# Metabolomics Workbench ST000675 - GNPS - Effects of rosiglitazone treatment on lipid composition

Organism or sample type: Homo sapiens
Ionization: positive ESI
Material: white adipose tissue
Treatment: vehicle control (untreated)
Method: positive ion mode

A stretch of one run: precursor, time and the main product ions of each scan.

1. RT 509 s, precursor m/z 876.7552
m/z              интенсивность
---------------------------------
547.4709         100
825.6942         89
841.6897         77
613.4819         56
603.4593         52
561.4498         38
823.6793         32
549.4860         27
587.4655         25
858.7187         24
605.4747         21
859.6998         20
597.4846         20
741.6014         17

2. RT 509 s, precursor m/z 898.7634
m/z              интенсивность
---------------------------------
551.5015         100
863.7093         74
589.4808         49
573.4816         48
810.5630         43
591.4861         37
881.6816         35
607.4889         35
829.7208         33
625.5019         29
881.7236         24
599.5045         21
847.7036         20
627.4630         20

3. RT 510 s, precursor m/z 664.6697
m/z              интенсивность
---------------------------------
664.6698         100
646.6370         36
59.0642          13
279.2846         8
629.5499         5
647.6137         5
628.6418         4
647.5468         4
606.6319         4
376.3572         3
280.2951         3
552.3367         3
629.6199         2
496.2659         2

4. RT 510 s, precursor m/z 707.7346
m/z              интенсивность
---------------------------------
602.5222         100
408.3196         62
410.3356         58
407.3162         46
409.3321         45
690.5740         19
601.5184         12
574.4905         11
520.4448         8
490.3976         6
436.3509         5
434.3343         4
412.3516         4
263.2370         4

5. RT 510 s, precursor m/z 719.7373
m/z              интенсивность
---------------------------------
719.7365         100
88.1139          40
632.6370         15
614.6310         3
604.5239         3
548.4750         2
266.2811         2
701.6513         1

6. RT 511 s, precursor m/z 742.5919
m/z              интенсивность
---------------------------------
742.5969         100
519.4402         60
551.5029         19
525.3921         17
445.3296         11
161.1321         4
527.4005         3
313.2750         3
501.3828         2
707.5967         2
725.6296         2
725.5598         2

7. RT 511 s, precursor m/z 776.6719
m/z              интенсивность
---------------------------------
776.6684         100
88.1141          29
547.4717         12
573.4846         11
575.5007         10
465.3917         8
519.4404         7
759.6132         4
545.4546         3
601.5167         2
503.3713         2
491.4116         2
520.4099         2
479.3716         1

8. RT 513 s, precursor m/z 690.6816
m/z              интенсивность
---------------------------------
690.6818         100
575.4984         16
673.5295         7
672.5545         7
59.0637          7
602.5276         5
163.1451         4
189.1615         4
630.5460         3
589.6214         3
434.3245         3
341.3010         3
203.1827         2
673.4827         2

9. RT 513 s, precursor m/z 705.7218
m/z              интенсивность
---------------------------------
705.7244         100
522.4622         31
601.5211         24
632.6423         23
524.4675         21
74.0986          14
606.6470         14
579.3678         14
481.4315         13
688.6060         9
601.4957         8
407.3221         7
482.4292         5
266.2830         5

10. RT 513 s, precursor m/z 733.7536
m/z              интенсивность
---------------------------------
436.3506         100
600.5057         96
435.3456         72
716.5867         56
518.4283         23
438.3661         21
437.3632         18
599.5026         17
516.4102         12
546.4564         12
490.3936         9
517.4232         8
698.5765         8
434.3349         7

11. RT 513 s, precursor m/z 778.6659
m/z              интенсивность
---------------------------------
778.6581         100
575.5045         63
743.6232         14
505.3894         11
577.5102         6
761.6147         6
549.4943         5
589.5139         4
761.6467         4
479.3646         4
473.3340         4
603.5217         3
313.2758         3
88.1143          3

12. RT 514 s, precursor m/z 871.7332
m/z              интенсивность
---------------------------------
871.7254         100
615.4969         16
577.5185         12
589.4796         9
575.4936         8
853.7137         6
854.6816         3
574.4581         2
854.6516         2
591.4946         2
571.4294         2
574.4950         2
572.4421         2
573.5041         2

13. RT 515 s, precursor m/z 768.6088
m/z              интенсивность
---------------------------------
577.5187         100
545.4531         58
495.4007         24
523.3745         15
473.3633         14
339.2885         13
313.2747         11
551.4979         9
467.3672         8
525.3906         6
595.5269         6
161.1333         5
579.5405         5
579.5109         4

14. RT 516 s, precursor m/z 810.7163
m/z              интенсивность
---------------------------------
810.7103         100
521.4551         94
519.4375         54
495.4378         51
547.4711         42
775.6736         38
575.4980         35
523.4688         30
493.4187         29
793.6868         25
549.4863         24
577.5097         8
537.4472         6
576.5054         4

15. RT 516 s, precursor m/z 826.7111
m/z              интенсивность
---------------------------------
826.7042         100
523.4716         23
519.4389         13
535.4340         12
495.4405         11
547.4711         7
563.4675         7
551.5012         5
575.5042         2
808.6921         2
597.4872         1
591.5004         1
791.6560         1
598.4924         1

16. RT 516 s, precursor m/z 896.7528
m/z              интенсивность
---------------------------------
896.7490         100
589.4806         20
551.5036         20
721.5938         8
845.7261         7
605.4742         5
623.4850         4
861.7112         4
467.3749         3
879.7167         3
505.3868         2
561.4717         2
277.2149         1
491.4057         1

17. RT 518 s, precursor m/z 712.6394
m/z              интенсивность
---------------------------------
712.6288         100
74.0986          16
695.5865         11
439.3389         9
695.6176         5
695.5579         4
415.3511         4
239.2377         3
467.3722         3
537.4846         3
695.5439         3
415.3678         2
177.0927         2
331.2747         2

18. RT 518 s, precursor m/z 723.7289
m/z              интенсивность
---------------------------------
723.7321         100
706.4977         85
59.0647          47
88.1136          30
636.6279         24
706.6129         15
425.3535         13
618.6113         12
451.3652         11
691.5983         8
688.6177         8
618.6329         7
264.2665         7
426.3590         7

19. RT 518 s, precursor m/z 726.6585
m/z              интенсивность
---------------------------------
726.6520         100
523.4731         50
88.1133          36
495.4424         28
453.3595         11
467.4132         10
551.5009         5
549.4942         4
709.6242         4
481.3992         4
585.5268         3
239.2399         2
165.0826         2
585.4974         1

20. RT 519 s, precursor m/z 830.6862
m/z              интенсивность
---------------------------------
689.6426         100
813.6585         61
577.5199         29
557.4261         23
795.6378         22
599.5013         21
531.4046         20
601.5180         20
813.6348         16
533.4252         14
575.5005         13
557.4035         12
519.4321         11
491.3767         10

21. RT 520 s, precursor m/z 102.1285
m/z              интенсивность
---------------------------------
102.1294         100
60.0483          42
58.0677          15
60.0838          11
74.0989          11
72.0837          2

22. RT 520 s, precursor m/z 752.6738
m/z              интенсивность
---------------------------------
752.6672         100
521.4559         50
88.1140          30
549.4846         14
493.4213         10
479.3760         3
577.5162         2
453.3558         2
535.4312         2
465.3929         2
735.5920         2
495.4390         2

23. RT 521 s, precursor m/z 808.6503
m/z              интенсивность
---------------------------------
591.4952         100
563.4658         81
549.4853         76
535.4346         67
521.4545         65
537.4500         48
791.6709         43
509.4168         39
493.4247         29
575.5031         27
577.5192         26
495.4404         23
603.5375         21
565.4836         19

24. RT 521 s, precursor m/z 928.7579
m/z              интенсивность
---------------------------------
928.7520         100
877.7255         32
893.7186         27
613.4810         17
629.4766         17
599.5018         16
601.5178         15
875.7054         12
631.4901         9
611.4646         9
910.7460         7
597.4860         6
911.7240         6
595.4724         5

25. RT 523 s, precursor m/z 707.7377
m/z              интенсивность
---------------------------------
707.7365         100
88.1141          44
524.4774         22
620.6298         17
602.5252         11
522.4566         10
410.3308         7
523.4714         7
409.3358         7
672.5904         7
434.3320         7
408.3166         6
437.3702         5
690.5927         5

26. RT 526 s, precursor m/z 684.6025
m/z              интенсивность
---------------------------------
684.6023         100
579.5245         61
410.3346         42
411.3381         38
384.3198         22
385.3219         20
409.3316         17
578.5198         16
383.3147         13
577.5164         4
551.4918         2
667.5858         2

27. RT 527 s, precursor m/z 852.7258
m/z              интенсивность
---------------------------------
852.7212         100
523.4725         51
561.4500         33
589.4817         22
801.6905         15
817.6888         14
545.4548         9
834.7142         8
799.6802         7
573.4855         7
277.2178         6
577.5167         5
783.6875         4
549.4868         3

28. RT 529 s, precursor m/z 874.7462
m/z              интенсивность
---------------------------------
874.7446         100
839.7085         48
575.4968         20
857.6904         15
601.5167         15
577.5060         12
561.4870         7
601.4474         6
603.5114         5
557.4507         4
577.4720         4
549.4841         4
559.4716         4
597.4895         4

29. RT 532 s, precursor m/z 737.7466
m/z              интенсивность
---------------------------------
438.3622         100
439.3685         100
604.5278         100
520.4363         84
437.3543         77
440.3714         70
519.4310         57
522.4481         50
521.4456         48
720.6074         47
603.5252         40
436.3495         37
550.4800         35
737.7460         34

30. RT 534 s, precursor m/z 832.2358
m/z              интенсивность
---------------------------------
832.2395         100
355.0702         30
281.0511         11
221.0845         6
503.1085         4
429.0909         4
341.0190         4
415.0380         4
577.1250         3
266.9996         2
207.0321         2
147.0669         1
600.5008         1
400.9872         1

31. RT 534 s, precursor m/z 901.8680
m/z              интенсивность
---------------------------------
884.7025         100
866.7305         85
628.4629         40
602.5218         38
883.7300         28
601.5121         25
627.4652         25
575.5062         21
604.4637         17
603.4737         15
604.5330         13
604.4958         12
602.4496         11
576.5022         11

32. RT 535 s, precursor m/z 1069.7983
m/z              интенсивность
---------------------------------
1052.7589        100
988.7952         60
615.4970         38
871.7348         36
577.5197         27
589.4840         25
970.7872         11
853.7147         10
277.2160         6
116.0530         5
855.7313         5
853.7477         4

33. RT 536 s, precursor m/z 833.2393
m/z              интенсивность
---------------------------------
833.2389         100
355.0712         15
356.0697         12
601.5176         7
575.4933         7
281.0504         6
282.0532         4
415.0353         4
549.4797         4
600.4984         3
797.6788         3
815.6637         3
603.5313         3
221.0889         3

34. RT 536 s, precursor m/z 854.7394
m/z              интенсивность
---------------------------------
854.7330         100
523.4717         23
547.4706         15
563.4663         13
551.5024         10
575.5020         6
591.4968         5
598.4906         4
597.4834         2
836.7208         2
819.7097         2
313.2749         1
576.5103         1
677.5711         1

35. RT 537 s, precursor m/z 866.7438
m/z              интенсивность
---------------------------------
831.7279         100
575.4916         53
577.5084         34
550.4877         30
574.4902         28
576.5079         27
549.4777         27
551.4946         23
548.4730         18
603.5229         16
537.4882         14
849.7422         12
573.4849         12
602.5214         12

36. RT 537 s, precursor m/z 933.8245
m/z              интенсивность
---------------------------------
898.7502         100
882.7457         73
604.5327         46
634.5065         44
880.7382         36
616.4980         35
603.5253         35
615.4904         29
633.5020         26
916.7637         26
915.7673         22
602.5162         20
614.4820         18
617.5018         13

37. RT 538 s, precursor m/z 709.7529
m/z              интенсивность
---------------------------------
524.4759         100
436.3491         85
410.3349         69
604.5399         60
576.5040         60
412.3483         52
409.3304         51
435.3453         48
411.3457         42
550.4939         38
522.4619         34
492.4147         31
464.3821         30
523.4728         27

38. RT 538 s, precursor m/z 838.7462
m/z              интенсивность
---------------------------------
547.4707         100
549.4863         91
523.4708         90
838.7418         77
575.5020         43
521.4548         36
803.7089         33
551.4992         21
821.7172         20
577.5141         14
565.4757         8
593.5070         4
564.4666         4
603.5338         3

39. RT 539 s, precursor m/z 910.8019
m/z              интенсивность
---------------------------------
893.7216         100
875.7153         41
613.4839         36
619.5274         32
577.5167         24
611.4641         23
599.4975         22
601.5174         19
593.5119         16
589.4827         15
615.4957         14
597.4890         12
892.7053         8
575.5060         8

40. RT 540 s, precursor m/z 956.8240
m/z              интенсивность
---------------------------------
905.7544         100
921.7495         85
903.7394         35
627.5306         31
601.5170         28
639.4926         27
938.7773         26
603.5249         18
641.5112         16
88.1137          16
623.5033         15
821.6661         12
602.5212         11
615.4936         11

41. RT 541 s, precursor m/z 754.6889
m/z              интенсивность
---------------------------------
754.6846         100
523.4699         56
88.1141          36
495.4395         13
551.5007         5
481.3882         3
467.4052         2

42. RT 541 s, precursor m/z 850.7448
m/z              интенсивность
---------------------------------
850.7419         100
815.7096         33
577.4892         25
551.4733         17
559.4728         14
537.4860         13
563.5013         11
577.5229         11
591.4929         9
575.5027         8
833.7153         8
573.4896         8
549.4838         7
797.6920         6

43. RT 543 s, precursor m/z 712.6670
m/z              интенсивность
---------------------------------
495.4315         100
494.4269         78
523.4617         76
522.4586         44
439.3686         43
467.4002         43
412.3493         40
551.4931         37
438.3647         33
466.3965         32
413.3503         32
440.3817         27
441.3838         27
493.4226         21

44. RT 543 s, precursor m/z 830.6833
m/z              интенсивность
---------------------------------
521.4554         100
519.4388         56
575.5012         34
813.6520         31
574.4868         30
601.5173         25
573.4914         22
547.4707         20
599.5055         13
812.7180         13
603.5377         8
552.5045         8
88.1136          8
613.4786         7

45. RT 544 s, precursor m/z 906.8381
m/z              интенсивность
---------------------------------
615.4952         100
577.5159         93
589.4800         83
855.7394         77
871.7335         58
599.5013         37
853.7241         31
573.4864         29
888.7625         28
277.2162         23
771.6475         17
575.5020         15
261.2215         13
837.7305         9

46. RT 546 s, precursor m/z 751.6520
m/z              интенсивность
---------------------------------
751.6478         100
59.0652          13
550.4620         5
578.5173         4
454.3938         4
477.3788         3
468.3692         3
453.3861         3
491.4148         3
519.4402         3
734.6023         3
575.4983         3
479.3944         3
576.4977         2

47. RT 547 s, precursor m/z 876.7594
m/z              интенсивность
---------------------------------
876.7563         100
577.5106         36
603.5056         31
841.7226         25
859.7255         12
563.5042         10
575.4985         9
576.4875         6
579.4891         6
589.5096         5
617.5066         5
591.4999         4
601.5172         3
561.4875         3

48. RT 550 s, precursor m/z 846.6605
m/z              интенсивность
---------------------------------
829.7241         100
846.6578         50
573.4865         48
551.5025         35
590.4823         20
501.3933         18
811.7114         15
623.4990         14
589.4801         12
261.2205         10
549.4866         8
550.4855         8
313.2725         8
564.4692         7

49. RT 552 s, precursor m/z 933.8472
m/z              интенсивность
---------------------------------
882.7580         100
898.7543         96
604.5372         82
616.5005         71
880.7406         42
603.5330         40
615.4954         35
915.7791         30
600.5037         22
614.4838         22
618.5143         14
632.4925         12
578.5153         12
613.4799         12

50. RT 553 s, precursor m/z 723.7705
m/z              интенсивность
---------------------------------
688.6300         100
723.7715         30
449.3678         20
706.6436         19
423.3525         19
340.2947         18
536.4750         18
450.3564         17
437.3633         14
578.5375         14
339.2868         14
423.3821         13
88.1135          13
550.4889         12

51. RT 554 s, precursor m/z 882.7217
m/z              интенсивность
---------------------------------
551.5029         100
575.5026         70
591.4968         58
573.4889         7
847.7286         7
600.5072         5
313.2739         4
547.4719         4
263.2386         4
579.5324         4
705.6046         3
864.7578         3
563.4663         3
599.5032         3

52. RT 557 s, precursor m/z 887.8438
m/z              интенсивность
---------------------------------
870.7231         100
576.5049         57
614.4866         48
852.7085         46
575.5031         32
613.4829         24
590.4877         24
757.5951         17
588.4716         15
589.4849         13
574.4944         11
616.4944         10
887.8512         8
578.5167         8

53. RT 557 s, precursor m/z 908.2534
m/z              интенсивность
---------------------------------
908.2544         100
577.5181         78
601.5172         50
617.5168         30
575.5020         22
872.7543         21
591.4991         17
578.5268         17
857.7491         14
355.0686         12
873.7573         12
634.5170         11
599.5016         11
616.4991         10

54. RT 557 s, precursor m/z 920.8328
m/z              интенсивность
---------------------------------
885.7774         100
603.5238         54
602.5226         40
591.5349         19
604.5336         18
601.5176         17
605.5399         17
903.7826         11
615.5009         11
867.7595         10
869.7579         8
884.7816         6
902.7814         5
629.5204         5

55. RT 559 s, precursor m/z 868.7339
m/z              интенсивность
---------------------------------
577.5090         100
552.5036         73
576.5048         62
553.5090         61
551.4957         55
579.5203         53
833.7444         38
578.5173         37
550.4871         26
851.7583         24
575.4996         24
549.4832         15
851.6892         9
594.5074         9

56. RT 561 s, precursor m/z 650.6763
m/z              интенсивность
---------------------------------
650.6786         100
632.6638         32
282.3143         21
368.3885         8
296.3302         3
354.3768         3
300.3251         2
268.3069         2
563.4128         2
633.6570         2
633.6109         1
648.6093         1

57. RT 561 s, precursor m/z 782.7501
m/z              интенсивность
---------------------------------
523.4695         100
88.1136          67
551.5012         62
495.4391         10
509.4135         4
765.6641         3

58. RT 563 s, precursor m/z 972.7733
m/z              интенсивность
---------------------------------
972.7665         100
467.3702         13
437.3590         3
383.2382         3
954.8282         3
483.3647         2
102.1276         2
353.2310         2
954.7957         2
399.2329         2
439.3750         1
857.7584         1
577.5233         1
770.6120         1

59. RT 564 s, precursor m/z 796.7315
m/z              интенсивность
---------------------------------
796.7283         100
102.1288         22
74.0981          6
779.7601         4
88.1143          3
779.6436         3
549.4916         3
577.5346         3
197.0792         3
537.4900         3
523.4675         3
75.1032          3
575.5047         2
497.3862         2

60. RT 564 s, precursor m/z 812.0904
m/z              интенсивность
---------------------------------
579.5206         100
580.5214         89
88.1135          83
578.5245         81
552.4929         58
524.4746         52
551.5014         44
514.4952         42
550.4848         41
794.7117         40
589.5096         38
537.4614         37
580.5448         33
551.4769         31

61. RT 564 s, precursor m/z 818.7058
m/z              интенсивность
---------------------------------
818.7024         100
801.6669         25
521.4475         11
520.4385         10
601.5005         7
519.4323         7
600.4946         6
522.4499         5
547.4561         4
599.4976         3
578.5221         3
518.4215         3
603.5154         3
523.4519         2

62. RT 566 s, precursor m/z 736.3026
m/z              интенсивность
---------------------------------
439.3755         100
437.3598         48
575.5056         46
549.5013         42
519.4529         41
463.3846         33
491.4055         22
577.5170         18
547.4570         18
519.4340         17
551.5081         12
467.4053         11
718.7059         7

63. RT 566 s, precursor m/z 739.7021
m/z              интенсивность
---------------------------------
522.4580         100
466.3958         90
465.3922         56
578.5198         55
440.3809         54
494.4266         52
521.4542         41
550.4886         41
439.3769         37
468.4113         29
524.4734         26
493.4236         25
496.4425         20
467.4092         17

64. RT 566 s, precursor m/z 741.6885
m/z              интенсивность
---------------------------------
467.4008         100
524.4645         93
468.4041         91
523.4617         83
466.3966         62
580.5264         54
495.4309         50
441.3810         49
496.4336         46
440.3836         43
522.4600         39
579.5225         38
552.4926         35
442.3889         35

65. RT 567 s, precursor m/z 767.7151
m/z              интенсивность
---------------------------------
550.4814         100
549.4773         94
521.4462         76
522.4501         75
468.4094         74
469.4150         74
467.4012         57
494.4208         54
493.4161         51
470.4174         48
578.5109         48
548.4733         42
495.4302         39
577.5082         38

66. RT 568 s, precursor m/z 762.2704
m/z              интенсивность
---------------------------------
495.4336         100
575.5082         98
467.4079         85
489.4005         83
577.5214         82
465.3860         70
745.6276         67
523.4644         56
517.4268         56
549.4907         51
463.3729         50
519.4465         34
549.4774         32
545.4716         32

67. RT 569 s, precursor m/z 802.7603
m/z              интенсивность
---------------------------------
579.5239         100
578.5195         64
505.4227         55
503.4032         39
529.4163         35
601.5172         34
507.4396         31
528.4120         31
522.5226         29
785.6610         24
502.3946         20
784.7488         19
599.5012         19
577.5152         19

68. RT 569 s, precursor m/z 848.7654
m/z              интенсивность
---------------------------------
848.7584         100
102.1289         40
577.5172         12
575.4992         6
549.4811         4
592.4938         3
813.7225         3
831.7235         3
601.5112         3
591.4813         2
74.0982          2
537.4850         2
551.4941         2
603.5376         2

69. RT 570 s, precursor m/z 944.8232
m/z              интенсивность
---------------------------------
944.8168         100
909.7854         62
645.5375         14
627.5302         11
927.7932         11
601.5137         11
647.5535         10
603.5253         9
599.5020         7
629.5448         7
602.5232         7
631.5603         7
644.5295         6
646.5451         5

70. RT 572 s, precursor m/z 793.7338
m/z              интенсивность
---------------------------------
495.4301         100
494.4243         91
576.4973         73
496.4334         69
493.4156         59
520.4390         57
521.4462         56
575.4930         52
522.4498         43
519.4327         43
604.5269         38
577.5073         35
548.4655         35
578.5096         35

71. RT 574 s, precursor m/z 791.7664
m/z              интенсивность
---------------------------------
494.4267         100
576.5040         86
518.4269         83
574.4894         77
493.4242         69
520.4427         61
492.4122         50
517.4238         47
546.4587         44
602.5209         43
774.6657         36
575.5016         35
519.4395         32
491.4085         31

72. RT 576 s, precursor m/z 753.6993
m/z              интенсивность
---------------------------------
480.4117         100
578.5215         93
454.3969         65
479.4088         51
453.3920         41
536.4762         33
494.4274         27
508.4427         25
577.5178         21
564.5049         21
482.4265         17
493.4245         16
535.4727         16
538.4902         15

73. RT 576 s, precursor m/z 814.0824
m/z              интенсивность
---------------------------------
796.7444         100
519.4229         34
797.6630         25
467.4011         22
591.5336         22
578.5104         21
554.5228         21
514.3674         20
514.4875         13
564.5015         7

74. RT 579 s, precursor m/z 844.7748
m/z              интенсивность
---------------------------------
827.6989         100
547.4631         98
546.4581         80
549.4772         65
548.4737         65
599.4940         61
601.5079         42
545.4528         42
598.4897         39
573.4786         37
600.5054         30
572.4738         28
809.6891         16
544.4431         15

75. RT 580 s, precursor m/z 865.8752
m/z              интенсивность
---------------------------------
592.4982         100
848.7377         75
591.4967         52
552.5049         44
116.1437         24
551.5016         23
550.4884         22
549.4860         13
576.5071         11
566.4846         11
578.5181         11
620.5331         11
830.7276         8
577.5113         7

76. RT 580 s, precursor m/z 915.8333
m/z              интенсивность
---------------------------------
602.5199         100
898.7469         96
603.5214         79
616.4955         75
604.5295         59
601.5154         37
618.5156         36
615.4954         32
880.7447         29
617.5092         20
116.1435         7
578.5198         6
577.5157         6
88.1143          5

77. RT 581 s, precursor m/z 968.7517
m/z              интенсивность
---------------------------------
669.5461         100
603.5305         76
951.7609         71
951.7950         68
649.5203         67
623.4984         50
619.5269         46
647.5078         44
621.4833         42
653.5469         37
667.5270         24
671.5562         23
627.5257         20
116.1427         19

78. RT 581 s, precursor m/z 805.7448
m/z              интенсивность
---------------------------------
508.4435         100
507.4409         58
588.5064         48
546.4611         44
520.4415         37
506.4272         35
562.4918         33
788.6802         33
602.5208         31
534.4594         24
560.4740         23
505.4233         23
519.4397         22
545.4561         21

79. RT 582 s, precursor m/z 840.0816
m/z              интенсивность
---------------------------------
88.1146          100
579.5275         85
116.1447         51
580.5203         39
89.1191          39
551.4999         28
578.5151         21
822.7220         20
550.4836         17
117.1480         15
566.5016         14
524.4602         14
566.4774         12
578.4904         11

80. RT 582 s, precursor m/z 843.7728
m/z              интенсивность
---------------------------------
826.6954         100
546.4578         100
548.4731         94
598.4888         78
545.4548         61
547.4701         58
572.4739         45
600.5040         44
597.4861         32
544.4434         24
571.4712         21
808.6852         18
599.5004         18
574.4894         15

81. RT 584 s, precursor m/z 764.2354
m/z              интенсивность
---------------------------------
491.4290         100
523.4537         33
523.4812         25
495.4467         24
465.3904         23
467.4006         16
579.5281         9

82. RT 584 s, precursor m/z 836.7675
m/z              интенсивность
---------------------------------
836.7622         100
577.5161         30
88.1139          22
549.4804         7
605.5488         6
551.5029         5
523.4718         4
563.4706         2
819.7079         2

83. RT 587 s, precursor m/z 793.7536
m/z              интенсивность
---------------------------------
576.5062         100
520.4443         93
496.4443         76
548.4755         66
519.4411         56
522.4597         55
495.4411         52
494.4294         52
575.5027         42
493.4260         32
547.4723         31
521.4568         29
550.4921         26
578.5221         21

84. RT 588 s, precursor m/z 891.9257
m/z              интенсивность
---------------------------------
874.7555         100
618.5143         97
578.5189         80
116.1445         47
592.4982         47
577.5153         44
617.5122         42
88.1139          29
579.5253         22
576.5032         22
856.7437         18
580.5281         17
591.4933         16
604.5342         12

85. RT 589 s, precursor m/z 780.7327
m/z              интенсивность
---------------------------------
521.4560         100
563.5035         88
481.4251         83
507.4403         70
535.4730         69
509.4572         48
549.4873         25
495.4391         25
577.5182         20
537.4882         19
493.4255         17
591.5322         6
523.4738         5
763.6815         4

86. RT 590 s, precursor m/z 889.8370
m/z              интенсивность
---------------------------------
578.5204         100
577.5161         52
872.7377         24
88.1143          18
576.5060         7
616.4995         4
604.5373         3

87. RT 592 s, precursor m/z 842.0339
m/z              интенсивность
---------------------------------
547.4772         100
575.4998         83
544.5435         82
824.7904         51
568.4605         47
549.4988         42
600.5284         37
544.5720         35
824.6664         34
495.4490         27
624.5018         22
543.4313         21
598.5034         15
553.4977         14

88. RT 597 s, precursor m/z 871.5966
m/z              интенсивность
---------------------------------
574.4912         100
854.7307         75
573.4879         73
600.5070         58
576.5068         57
598.4914         49
575.5035         39
599.5034         36
597.4879         29
572.4752         18
571.4727         12
836.7175         11
853.7268         9
261.2222         5

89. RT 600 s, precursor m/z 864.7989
m/z              интенсивность
---------------------------------
864.7916         100
88.1136          21
577.5154         10
605.5435         2
847.7424         2
551.5096         1
522.4552         1
551.4883         1
549.5015         1
591.4968         1
547.4715         1

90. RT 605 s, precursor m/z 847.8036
m/z              интенсивность
---------------------------------
550.4890         100
576.5045         91
574.4897         87
548.4744         75
549.4864         65
602.5213         63
575.5020         51
573.4868         48
547.4713         47
830.7297         30
601.5182         27
604.5365         8
812.7172         5
263.2370         5

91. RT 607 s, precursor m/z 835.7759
m/z              интенсивность
---------------------------------
562.4902         100
576.5054         95
536.4744         82
538.4894         68
564.5063         65
561.4867         46
535.4730         43
575.5026         43
550.4891         38
537.4890         36
563.5037         30
590.5225         28
549.4865         20
548.4766         17
